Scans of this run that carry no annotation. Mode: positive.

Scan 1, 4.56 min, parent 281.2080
  109.0517|2
  136.0386|7
  152.0329|5
  153.0417|18
  154.0492|9
  162.0890|3
  164.0331|5
  164.1050|3
  166.0512|3
  190.0856|7
  193.0718|2
  208.0963|100
  209.0988|15
  281.2053|2

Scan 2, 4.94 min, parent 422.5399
  116.9838|16
  131.0018|79
  133.0634|23
  149.0113|100
  167.0239|54
  221.0349|16
  239.0428|17
  386.0332|17

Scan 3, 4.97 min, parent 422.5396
  98.9759|15
  112.9903|19
  131.0013|44
  149.0119|100
  167.0231|66
  168.0253|12
  223.0462|16
  239.0433|21
  287.9440|12
  289.9394|13

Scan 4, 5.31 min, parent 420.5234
  98.9756|12
  131.0007|70
  149.0119|100
  167.0221|50
  191.0261|11
  223.0480|18
  239.0391|14
  393.9683|12

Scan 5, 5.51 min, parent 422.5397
  98.9756|11
  112.9921|15
  131.0012|75
  149.0117|100
  167.0228|45
  221.0315|16
  223.0451|13
  289.9394|10
  393.9709|11
  415.9723|10

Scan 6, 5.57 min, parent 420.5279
  131.0003|75
  149.0119|100
  167.0231|49
  239.0431|12
  250.0025|11

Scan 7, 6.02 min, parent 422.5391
  98.9765|13
  131.0010|96
  149.0116|100
  153.0064|19
  167.0213|41
  169.0144|17
  223.0457|16

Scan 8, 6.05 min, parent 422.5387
  112.9905|12
  116.9862|13
  131.0016|100
  149.0107|80
  167.0219|65
  221.0347|17
  239.0429|17
  371.9756|11
  393.9695|11

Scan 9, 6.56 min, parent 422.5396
  98.9758|12
  112.9913|14
  131.0004|93
  149.0112|100
  167.0242|29
  184.9684|14
  223.0471|20
  233.0328|14
  257.0483|15
  393.9630|17

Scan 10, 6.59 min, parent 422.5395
  58.9628|12
  98.9740|14
  131.0007|86
  149.0114|100
  167.0214|79
  205.0451|12
  223.0496|11
  240.9995|12
  393.9655|12
  413.9686|13

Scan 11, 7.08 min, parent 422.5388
  112.9919|16
  131.0014|52
  149.0120|100
  167.0223|70
  205.0357|14
  223.0489|15
  239.0438|21

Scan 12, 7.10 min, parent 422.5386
  112.9901|13
  131.0016|59
  149.0124|100
  161.0102|15
  167.0225|49
  223.0501|13
  241.0606|12
  415.9696|14

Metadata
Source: Malus domestica
MS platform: maXis
Sample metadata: strain: Ribston Pippin; material: apple cider; method: maXis Impact HD, C18, positive; extract: ethanol-water (9:1)
Repository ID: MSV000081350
